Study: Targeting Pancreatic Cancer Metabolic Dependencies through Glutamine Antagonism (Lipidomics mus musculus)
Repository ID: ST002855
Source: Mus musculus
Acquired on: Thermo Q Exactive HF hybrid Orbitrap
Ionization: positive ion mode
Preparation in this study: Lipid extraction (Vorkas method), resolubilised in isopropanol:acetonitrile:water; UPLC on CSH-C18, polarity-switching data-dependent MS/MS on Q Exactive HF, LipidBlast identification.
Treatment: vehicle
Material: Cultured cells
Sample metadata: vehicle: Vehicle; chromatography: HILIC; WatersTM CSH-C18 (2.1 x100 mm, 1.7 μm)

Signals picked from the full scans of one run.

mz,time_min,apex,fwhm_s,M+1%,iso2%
390.249,19.76,7.2e4,7,-,-
379.244,19.76,5.8e4,5,-,-
394.244,19.76,5.3e4,5,-,-
362.218,19.76,5.1e4,7,-,-
374.218,19.76,5.0e4,5,-,-
420.260,19.76,4.4e4,5,-,-
402.249,19.76,4.4e4,7,-,-
401.229,19.76,4.4e4,5,-,-
356.207,19.76,4.3e4,7,-,-
368.244,19.76,3.1e4,8,-,-
425.302,19.76,2.7e4,9,-,-
357.239,19.78,1.9e5,5,-,-
360.250,19.78,1.7e5,5,-,-
375.249,19.78,1.7e5,5,-,-
364.270,19.78,1.7e5,7,-,-
363.249,19.78,1.7e5,5,-,-
374.265,19.78,1.7e5,5,-,-
362.254,19.78,1.6e5,7,-,-
389.301,19.78,1.6e5,5,-,-
363.286,19.78,1.6e5,5,-,-
391.280,19.78,1.6e5,5,-,-
371.255,19.78,1.6e5,5,-,-
357.275,19.78,1.6e5,5,-,-
387.286,19.78,1.6e5,5,-,-
377.265,19.78,1.5e5,5,-,-
403.281,19.78,1.5e5,5,-,-
405.296,19.78,1.5e5,5,-,-
352.270,19.78,1.5e5,7,-,-
358.270,19.78,1.5e5,5,-,-
356.255,19.78,1.5e5,5,-,-
386.265,19.78,1.5e5,5,-,-
376.281,19.78,1.4e5,5,-,-
370.270,19.78,1.4e5,5,-,-
351.286,19.78,1.4e5,7,33,-
385.270,19.78,1.4e5,5,-,-
388.281,19.78,1.3e5,5,-,-
372.250,19.78,1.3e5,5,-,-
360.275,19.78,1.3e5,5,-,-
378.285,19.78,1.3e5,5,-,-
379.281,19.78,1.3e5,5,-,-
